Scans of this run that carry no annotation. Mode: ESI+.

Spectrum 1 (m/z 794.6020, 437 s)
# large, over 33%
794.5980
# medium, 8 to 33%
184.0729 653.5464

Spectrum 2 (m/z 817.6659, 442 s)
# large, over 33%
758.5122 759.6346 817.6713
# medium, 8 to 33%
184.0729
# small, up to 8%
465.3529 612.5292 634.5273 663.4907 757.5158 759.5709 799.6703 812.6227

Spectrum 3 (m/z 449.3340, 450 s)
# large, over 33%
59.0641 449.3397

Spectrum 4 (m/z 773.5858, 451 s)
# large, over 33%
184.0740 762.5983
# medium, 8 to 33%
601.5132 632.5673 725.5062 763.5984
# small, up to 8%
579.5301

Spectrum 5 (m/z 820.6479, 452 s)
# large, over 33%
762.5984
# medium, 8 to 33%
184.0735

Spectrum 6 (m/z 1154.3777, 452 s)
# large, over 33%
762.6018 784.5819 1154.3715
# medium, 8 to 33%
763.5898 785.5834 811.6011 834.6160
# small, up to 8%
184.0699 537.4013 601.5077 639.4666 812.6111 833.6218 1136.8186

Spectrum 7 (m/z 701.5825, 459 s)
# large, over 33%
701.5784
# medium, 8 to 33%
59.0638
# small, up to 8%
184.0716 311.1531 311.1705 524.4589 581.5497 603.5147 603.5459

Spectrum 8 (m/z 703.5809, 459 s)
# large, over 33%
184.0742
# medium, 8 to 33%
339.2850 365.2600 605.5239 685.5399
# small, up to 8%
59.0632 340.2867 685.5750

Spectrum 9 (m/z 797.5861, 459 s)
# large, over 33%
184.0735 784.5790
# medium, 8 to 33%
185.0764 656.5685 725.4969 751.5269 785.5757
# small, up to 8%
601.5099 614.5703 627.5385 738.5546 779.6538 782.5817

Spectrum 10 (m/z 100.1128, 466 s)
# large, over 33%
55.0576 83.0872 100.1136
# small, up to 8%
53.0423 58.0711 59.0670

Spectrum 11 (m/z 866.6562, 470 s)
# large, over 33%
810.5953 866.6595
# medium, 8 to 33%
184.0734
# small, up to 8%
784.5754 808.5787

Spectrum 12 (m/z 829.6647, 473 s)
# large, over 33%
829.6642
# medium, 8 to 33%
646.4622 755.5793 786.5497
# small, up to 8%
184.0729 601.5040 649.6387 667.6407 688.5732 769.6040 770.4808 773.5309 811.6011 812.4764

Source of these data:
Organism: Homo sapiens
Method: positive mode
Material: postmortem serum
Clinical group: control (non-SIDS death)
Title: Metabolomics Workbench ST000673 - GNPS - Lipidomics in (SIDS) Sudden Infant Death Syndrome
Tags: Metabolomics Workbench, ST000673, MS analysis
